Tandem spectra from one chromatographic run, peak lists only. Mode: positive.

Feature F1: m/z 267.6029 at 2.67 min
114.1278 | 25
180.0899 | 148
181.0837 | 32
210.0774 | 25
216.0483 | 54
217.0457 | 20
244.0390 | 260
245.0476 | 999
246.0443 | 177
247.0455 | 326
248.0470 | 45
257.0509 | 43
259.0440 | 23

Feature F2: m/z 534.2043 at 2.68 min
114.1297 | 453
115.1340 | 36
174.0081 | 38
201.0672 | 37
230.0138 | 66
230.0415 | 159
232.0271 | 64
244.9301 | 38
244.9943 | 87
245.0461 | 999
246.0462 | 121
247.0460 | 341
248.0452 | 45
313.1125 | 147
313.1716 | 36
314.0899 | 39
314.1214 | 55
315.1125 | 138
316.1102 | 52
358.0932 | 37
358.1638 | 478
359.1256 | 42
359.1773 | 71
360.1635 | 261
361.1617 | 57
406.0740 | 42
421.0342 | 54
421.0685 | 95
423.0479 | 41
423.0781 | 41
489.0042 | 36

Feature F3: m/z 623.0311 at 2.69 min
125.9908 | 41
204.9737 | 38
269.9416 | 49
287.9452 | 69
289.9379 | 87
290.9198 | 49
291.9404 | 46
292.9275 | 43
311.9453 | 36
329.9593 | 52
331.9482 | 130
333.9488 | 58
349.9648 | 36
351.9558 | 100
352.9395 | 39
353.9513 | 51
373.9642 | 43
393.9655 | 243
395.9723 | 36
411.9812 | 37
413.9689 | 124
415.9706 | 138
416.9614 | 41
455.9792 | 188
457.9818 | 82
475.9938 | 197
477.0003 | 43
477.9879 | 361
478.9796 | 51
539.8631 | 43
540.0051 | 999
541.0120 | 102
558.0176 | 337
559.0253 | 44
623.0301 | 845

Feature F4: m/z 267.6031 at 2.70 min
114.1290 | 20
127.0327 | 28
180.0889 | 126
181.0887 | 22
216.0398 | 55
217.0454 | 26
244.0410 | 206
245.0474 | 999
246.0476 | 191
247.0450 | 338
248.0467 | 59
257.0478 | 23

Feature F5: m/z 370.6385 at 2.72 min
114.1116 | 175
142.1154 | 208
142.1581 | 574
143.1637 | 203
152.0385 | 130
162.1301 | 128
182.0867 | 153
188.0848 | 126
199.9839 | 115
202.0731 | 289
202.1003 | 999
203.1015 | 582
246.0114 | 140
246.0341 | 173
260.0013 | 136
260.0336 | 449
261.0453 | 499
262.0250 | 145
263.0086 | 113
270.9710 | 141
287.0337 | 191
290.9856 | 116
310.9626 | 123
329.1014 | 439
331.1121 | 115

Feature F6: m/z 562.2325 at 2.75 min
114.1361 | 37
142.1594 | 999
143.1648 | 116
145.0923 | 38
204.9424 | 37
229.9920 | 50
230.0379 | 486
231.0321 | 96
232.0040 | 42
232.0352 | 70
233.0350 | 60
245.0364 | 141
275.0643 | 42
280.9823 | 35
289.0025 | 42
313.0365 | 61
313.1121 | 603
314.1171 | 126
315.0844 | 66
315.1106 | 233
316.1096 | 53
343.1176 | 35
373.0503 | 36
386.1944 | 323
387.1592 | 51
387.2066 | 121
388.1816 | 131
389.1922 | 40
406.0406 | 58
406.0641 | 63
408.0646 | 36
489.1457 | 78
491.1105 | 36
491.1395 | 49

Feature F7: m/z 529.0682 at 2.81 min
271.0580 | 22
273.0631 | 26
339.2279 | 25
352.9317 | 21
353.0324 | 999
354.0381 | 225
354.9246 | 21
355.0328 | 385
356.0068 | 33
356.0438 | 70

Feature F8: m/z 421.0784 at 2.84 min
245.0467 | 999
246.0532 | 113
247.0430 | 267
248.0523 | 21
421.0809 | 27

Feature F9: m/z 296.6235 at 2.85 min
114.1296 | 93
115.1304 | 21
128.0199 | 28
128.1435 | 26
142.1586 | 222
144.0319 | 28
195.0967 | 34
201.0960 | 193
202.0924 | 71
209.1104 | 999
210.1062 | 246
232.0457 | 40
245.0432 | 160
246.0293 | 21
246.0493 | 32
247.0489 | 33
259.0278 | 93
260.0322 | 137
261.0360 | 32
262.0337 | 71
273.0407 | 450
274.0465 | 280
274.9885 | 55
275.0535 | 467
276.0494 | 115
277.0581 | 101
287.0580 | 70
288.0502 | 28
289.0557 | 53

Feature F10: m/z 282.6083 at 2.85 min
112.1127 | 46
113.0258 | 40
114.1276 | 92
135.0343 | 30
142.1559 | 67
179.0844 | 46
187.0817 | 659
188.0804 | 175
194.1057 | 156
195.0965 | 238
196.0917 | 30
215.1017 | 52
232.0434 | 34
244.0385 | 189
245.0275 | 307
246.0348 | 179
247.0155 | 65
247.0448 | 66
248.0287 | 28
257.0482 | 27
258.0222 | 26
259.0433 | 31
259.9853 | 48
260.0373 | 198
261.0273 | 38
262.0363 | 69
271.0555 | 34
272.0306 | 33
273.0378 | 125
274.0468 | 60
274.9693 | 26
275.0578 | 999
276.0575 | 105
277.0525 | 332
278.0516 | 51

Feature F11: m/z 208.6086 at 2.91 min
114.1301 | 764
128.1384 | 418
135.0216 | 435
137.1038 | 307
142.1607 | 999
203.0489 | 606

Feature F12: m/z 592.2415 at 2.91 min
142.1122 | 29
142.1596 | 999
143.1436 | 39
143.1633 | 79
260.0462 | 409
261.0483 | 44
262.0439 | 123
275.0540 | 52
277.0602 | 25
343.0288 | 22
343.1195 | 543
344.1238 | 96
345.1167 | 129
346.1157 | 31
416.0862 | 21
416.1281 | 24
416.2050 | 759
417.2116 | 200
418.2074 | 217
419.2018 | 34
592.2454 | 37

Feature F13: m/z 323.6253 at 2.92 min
98.0641 | 40
108.0256 | 56
108.0469 | 220
124.0414 | 46
126.0556 | 154
128.1545 | 36
136.0403 | 406
137.0484 | 37
137.0676 | 132
142.0526 | 92
142.1586 | 999
143.1607 | 45
145.0584 | 83
154.0525 | 62
165.0266 | 48
165.0690 | 95
172.0485 | 36
183.0773 | 217
193.0620 | 68
194.1118 | 42
210.0885 | 103
211.0693 | 447
212.0793 | 55
229.0787 | 233
230.0823 | 69
262.0164 | 91
264.0066 | 47
273.9941 | 69
275.9961 | 110
276.0196 | 105
277.0158 | 189
278.0225 | 85
279.0165 | 65
287.0114 | 72
287.0651 | 39
305.0582 | 36

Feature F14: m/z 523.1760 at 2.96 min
119.0034 | 44
140.1456 | 45
141.1455 | 42
142.1605 | 999
143.1614 | 91
245.0452 | 87
246.0433 | 55
247.0501 | 87
259.0256 | 51
270.2997 | 30
285.0439 | 32
301.0604 | 41
308.0153 | 30
308.0684 | 46
325.0672 | 36
327.0775 | 47
341.0073 | 34
341.0960 | 115
342.0704 | 33
342.1072 | 30
343.0674 | 46
344.1108 | 119
345.1139 | 70
367.0177 | 85
369.0193 | 50
382.0006 | 45
384.0269 | 37
432.0551 | 35
445.2099 | 30
449.9918 | 58
450.0885 | 410
451.0849 | 55
452.0366 | 35
452.0896 | 145
453.0938 | 61
523.1767 | 230

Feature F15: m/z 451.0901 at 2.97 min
136.1142 | 28
142.1597 | 41
195.9813 | 28
211.0671 | 28
260.0374 | 402
261.0353 | 46
262.0315 | 180
263.0042 | 36
263.9144 | 32
273.0544 | 28
274.9308 | 27
275.0577 | 999
276.0598 | 248
277.0557 | 250
278.0598 | 58
287.0177 | 30
356.2176 | 27

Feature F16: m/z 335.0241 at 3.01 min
106.0359 | 26
167.0257 | 27
217.0708 | 21
228.0232 | 24
234.0787 | 37
235.0883 | 26
244.0471 | 24
247.0120 | 27
248.0205 | 45
254.9997 | 41
255.0339 | 83
256.0296 | 29
257.0365 | 36
268.0374 | 72
268.9792 | 23
269.0447 | 131
270.0250 | 23
271.0144 | 26
271.0462 | 77
271.0759 | 36
272.9861 | 999
273.9572 | 33
273.9921 | 164
274.9129 | 21
274.9857 | 329
276.0043 | 29
285.0354 | 30
290.9801 | 23
291.9864 | 205
292.9794 | 43
293.9397 | 26
293.9839 | 74
317.0112 | 113
318.0194 | 45
319.0110 | 33
331.2115 | 56

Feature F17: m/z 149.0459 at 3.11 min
133.0126 | 999

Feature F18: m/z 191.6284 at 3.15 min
107.0506 | 456
114.1179 | 370
135.0426 | 999
142.1585 | 819
150.9393 | 173
154.0665 | 351
169.0367 | 463
180.0648 | 163
181.0577 | 263
181.0839 | 680
182.0791 | 163

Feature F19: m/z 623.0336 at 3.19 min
125.9895 | 45
204.9764 | 34
245.9405 | 52
247.9339 | 37
248.9812 | 44
274.9301 | 33
287.9480 | 56
289.9450 | 93
290.9293 | 39
291.9422 | 39
292.9218 | 34
311.9482 | 49
329.9496 | 46
331.9533 | 176
333.9487 | 62
349.9616 | 40
351.9598 | 88
353.9480 | 43
373.9601 | 41
391.9702 | 35
393.9716 | 250
413.9741 | 169
415.9697 | 198
455.9877 | 192
457.9801 | 94
475.9946 | 214
476.9933 | 33
477.9858 | 398
478.9868 | 48
494.0060 | 39
539.8746 | 43
540.0075 | 999
541.0038 | 115
558.0169 | 292
559.0271 | 40
623.0323 | 887

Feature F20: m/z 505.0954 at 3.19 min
108.0406 | 31
136.0397 | 44
137.0222 | 22
137.0691 | 26
142.0480 | 42
183.0542 | 30
183.0763 | 50
211.0717 | 197
215.0345 | 20
229.0444 | 26
229.0811 | 112
244.0390 | 53
244.0670 | 21
245.0508 | 32
247.0183 | 21
247.9323 | 21
270.9858 | 23
276.0115 | 36
276.9448 | 21
277.0188 | 999
278.0197 | 172
279.0176 | 368
280.0168 | 36
313.1152 | 31
315.1077 | 24
327.0903 | 260
328.0899 | 59
329.0562 | 35
329.0783 | 41
330.0896 | 33
487.0769 | 52
488.0926 | 21
490.1065 | 31
503.1242 | 20

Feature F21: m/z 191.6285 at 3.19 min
105.9617 | 342
112.1151 | 267
114.1271 | 386
120.0224 | 279
121.9727 | 394
135.0454 | 999
136.1041 | 283
138.0029 | 326
139.0501 | 322
142.1648 | 673
154.0711 | 573
164.1261 | 283
164.9875 | 307
166.0626 | 275
167.0588 | 899
169.0357 | 418
181.0734 | 505
182.0864 | 486

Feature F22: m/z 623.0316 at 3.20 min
125.9911 | 53
245.9355 | 38
269.9365 | 64
274.9307 | 35
287.9522 | 61
289.9410 | 104
290.9266 | 58
291.9385 | 49
309.9520 | 56
311.9466 | 56
329.9577 | 57
331.9526 | 152
333.9553 | 43
349.9596 | 39
351.9582 | 127
352.9347 | 36
353.9557 | 55
373.9622 | 49
393.9689 | 256
395.9677 | 34
413.9784 | 206
415.9731 | 159
416.9629 | 35
455.9121 | 35
455.9896 | 224
457.9861 | 67
475.9910 | 279
477.9898 | 431
478.9739 | 50
540.0058 | 999
540.9632 | 50
541.0091 | 108
558.0162 | 289
559.0223 | 48
602.0187 | 40
623.0346 | 872

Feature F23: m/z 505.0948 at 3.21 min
108.0469 | 39
124.0400 | 30
126.0535 | 41
136.0445 | 65
142.1591 | 27
143.0545 | 23
183.0725 | 41
211.0720 | 218
216.0450 | 25
229.0798 | 114
244.0430 | 66
245.0349 | 63
247.0476 | 27
271.0351 | 21
275.9983 | 34
277.0187 | 999
278.0119 | 97
279.0153 | 314
280.0160 | 81
327.0874 | 508
328.0865 | 138
329.0829 | 165
330.0929 | 48
334.8801 | 21
487.0838 | 83
489.0601 | 34

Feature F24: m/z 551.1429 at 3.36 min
98.0969 | 27
208.0663 | 43
275.0512 | 121
276.0754 | 48
277.0077 | 38
277.0537 | 92
281.0966 | 36
306.0740 | 29
311.1769 | 27
345.1252 | 31
373.9890 | 28
374.0192 | 29
375.1085 | 999
376.0456 | 40
376.1080 | 144
377.1077 | 246
378.1293 | 57
409.2288 | 29
417.1929 | 34
490.8604 | 28
517.1747 | 27
551.1409 | 48

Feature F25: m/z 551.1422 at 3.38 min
114.9211 | 38
142.1569 | 39
148.0091 | 37
149.9994 | 39
160.1226 | 34
184.0745 | 42
199.0700 | 34
275.0576 | 130
276.0691 | 59
277.0075 | 36
277.0568 | 112
281.0325 | 42
284.0512 | 38
299.0665 | 36
315.0634 | 38
354.2511 | 45
375.0368 | 120
375.1089 | 999
376.1075 | 121
377.1029 | 317
391.2275 | 42
551.1394 | 39

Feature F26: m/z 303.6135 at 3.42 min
101.0275 | 85
113.0228 | 157
114.1296 | 170
128.1479 | 72
131.0388 | 65
140.1369 | 43
142.1596 | 999
143.1585 | 60
147.0463 | 38
151.0154 | 46
158.0363 | 51
159.0318 | 67
202.0459 | 38
216.1006 | 677
217.1051 | 160
221.1174 | 41
230.0814 | 40
255.1024 | 45
257.0991 | 39
261.0528 | 42
274.0268 | 356
274.1129 | 39
275.0318 | 125
276.0302 | 82
287.0113 | 52
287.9839 | 57
288.0281 | 609
288.9780 | 50
289.0378 | 490
289.9543 | 41
290.0134 | 178
290.9988 | 54
291.0347 | 224
293.0435 | 42
301.0417 | 54
302.0790 | 43

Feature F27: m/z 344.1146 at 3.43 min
100.0827 | 97
107.0737 | 47
138.0437 | 56
142.1590 | 113
163.0351 | 47
215.0270 | 47
244.9841 | 64
245.0065 | 79
245.0471 | 999
246.0542 | 176
247.0468 | 547
254.0793 | 56
270.0358 | 53
272.0325 | 51
288.0758 | 54

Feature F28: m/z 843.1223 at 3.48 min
246.0308 | 999
247.0329 | 121
248.0286 | 243
249.0327 | 21
422.0616 | 793
423.0673 | 173
424.0616 | 234
425.0681 | 50

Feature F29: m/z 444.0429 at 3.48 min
98.0947 | 35
126.9652 | 64
142.1583 | 41
154.0584 | 34
162.9883 | 42
165.0159 | 37
169.0794 | 39
180.9998 | 61
204.9316 | 35
211.0470 | 54
232.9974 | 36
246.0320 | 999
247.0341 | 178
248.0316 | 547
249.0304 | 69
250.0202 | 39
267.1140 | 37
267.9503 | 36
268.0091 | 327
269.0160 | 44
269.9951 | 34
270.9886 | 54
271.0551 | 37
321.9874 | 50
331.1910 | 36
338.0099 | 100
340.0088 | 52
361.0406 | 36
364.9864 | 38
372.1216 | 41
373.9986 | 67
380.0150 | 46
390.0054 | 92
391.9958 | 57
400.9943 | 37
418.0140 | 48

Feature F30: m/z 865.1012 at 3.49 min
199.0240 | 44
246.0315 | 252
247.0357 | 121
248.0261 | 81
267.8906 | 24
268.0126 | 999
269.0151 | 119
270.0107 | 262
270.9410 | 21
285.9310 | 35
286.0138 | 135
286.0252 | 146
286.9871 | 23
287.9971 | 35
309.0359 | 42
311.0429 | 21
390.0016 | 32
403.9967 | 23
417.8894 | 25
418.0066 | 53
421.9548 | 23
422.0200 | 58
422.0639 | 126
423.0547 | 23
424.0665 | 44
436.0049 | 32
444.0469 | 617
445.0411 | 93
446.0454 | 153
447.0414 | 36
460.0151 | 22
705.0284 | 33
706.0460 | 28
708.0746 | 24
723.0576 | 48
725.0674 | 26

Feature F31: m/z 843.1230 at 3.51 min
114.1120 | 50
142.1648 | 72
221.0010 | 40
245.9629 | 39
246.0302 | 999
247.0314 | 95
248.0288 | 360
288.0271 | 40
302.0997 | 34
397.4189 | 40
421.9731 | 67
422.0615 | 648
423.0641 | 197
424.0081 | 36
424.0631 | 199
482.5197 | 40
570.2374 | 40
821.3596 | 41

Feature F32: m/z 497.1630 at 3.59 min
105.0688 | 60
111.9861 | 50
114.1253 | 50
126.0067 | 65
141.9685 | 54
142.1604 | 999
143.1594 | 158
208.0683 | 56
222.9329 | 49
229.0446 | 46
265.0223 | 45
274.0154 | 49
284.0594 | 47
304.9640 | 49
340.9945 | 69
356.0148 | 225
358.0084 | 110
368.0167 | 102
382.0264 | 51
383.0249 | 60
422.0276 | 64
423.9888 | 46
424.0747 | 619
425.0792 | 184
426.0129 | 60
426.0746 | 205
440.9674 | 49
479.2651 | 47
497.1626 | 506

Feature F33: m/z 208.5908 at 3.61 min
114.1303 | 726
119.0043 | 919
119.0187 | 878
128.0238 | 706
142.0224 | 818
149.0216 | 777
166.0916 | 747
167.0307 | 999
181.0788 | 737

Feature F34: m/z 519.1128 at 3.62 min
108.0469 | 24
136.0391 | 89
183.0775 | 30
211.0713 | 121
229.0807 | 73
259.0639 | 43
291.0342 | 999
292.0348 | 179
292.9716 | 21
293.0323 | 298
294.0421 | 40
341.1024 | 20
345.1330 | 118
450.0841 | 22
501.0992 | 114
502.1007 | 28
503.1020 | 29
519.1164 | 28

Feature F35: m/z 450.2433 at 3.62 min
141.0772 | 41
167.0129 | 40
184.0796 | 49
188.0163 | 46
221.1478 | 200
222.1461 | 40
239.1677 | 70
257.1645 | 75
261.0210 | 156
263.0173 | 45
276.0411 | 999
277.0259 | 57
277.0505 | 88
278.0306 | 61
321.1944 | 48
339.2198 | 48
408.0340 | 46
409.9880 | 43
447.6974 | 45
448.2334 | 62

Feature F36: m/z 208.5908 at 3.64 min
102.9857 | 691
167.0208 | 999
193.0703 | 691
203.0417 | 939
204.0278 | 774

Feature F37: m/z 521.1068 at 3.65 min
110.0634 | 59
124.0304 | 56
136.0397 | 132
142.1486 | 78
211.0728 | 220
229.0853 | 125
259.0675 | 100
275.9886 | 67
276.0166 | 48
289.0323 | 50
290.0282 | 78
291.0335 | 999
292.0237 | 363
293.0279 | 502
294.0240 | 196
297.9923 | 95
298.0668 | 672
299.0638 | 190
300.0577 | 336
301.0567 | 48
315.0938 | 58
319.9839 | 49
343.0475 | 57
344.0914 | 53
345.0198 | 54
345.0801 | 71
345.1480 | 111
450.0877 | 96
474.0482 | 50
501.0907 | 154
501.9816 | 55
502.0882 | 65
503.0728 | 57
503.1057 | 103
519.1061 | 60
519.2038 | 52

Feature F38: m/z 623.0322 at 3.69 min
125.9947 | 37
269.9348 | 36
274.9337 | 35
287.9474 | 67
289.9446 | 102
290.9276 | 39
291.9413 | 49
309.9518 | 53
310.9966 | 33
311.9473 | 45
329.9608 | 61
331.9548 | 109
333.9490 | 50
349.9554 | 34
351.9602 | 98
353.9553 | 73
371.9663 | 42
373.9691 | 50
391.9716 | 47
393.9670 | 242
395.9674 | 40
411.9767 | 34
413.9773 | 161
415.9718 | 179
416.9473 | 36
455.9857 | 183
457.9807 | 53
475.9948 | 265
477.9883 | 473
478.9910 | 39
540.0070 | 954
541.0067 | 132
558.0169 | 323
559.0220 | 35
623.0338 | 999

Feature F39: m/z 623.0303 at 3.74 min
125.9933 | 44
204.9724 | 38
248.9859 | 35
269.9374 | 40
287.9457 | 55
289.9460 | 66
290.9284 | 38
291.9388 | 52
309.9470 | 35
329.9583 | 54
331.9519 | 127
333.9469 | 44
351.9615 | 96
353.9548 | 50
373.9663 | 43
393.9700 | 210
395.9675 | 48
413.9750 | 148
415.9704 | 154
416.9579 | 42
455.9856 | 208
457.9810 | 73
475.9942 | 262
477.9877 | 431
478.9885 | 58
540.0051 | 999
541.0083 | 127
558.0162 | 335
559.0193 | 46
623.0319 | 991

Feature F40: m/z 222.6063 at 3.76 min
114.1294 | 934
128.1451 | 391
137.9583 | 322
142.1587 | 999
143.1568 | 273
163.0267 | 294
204.0389 | 457
206.0801 | 359
216.0453 | 926
218.0347 | 363

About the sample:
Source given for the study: animalia
Instrument: maXis
Preparation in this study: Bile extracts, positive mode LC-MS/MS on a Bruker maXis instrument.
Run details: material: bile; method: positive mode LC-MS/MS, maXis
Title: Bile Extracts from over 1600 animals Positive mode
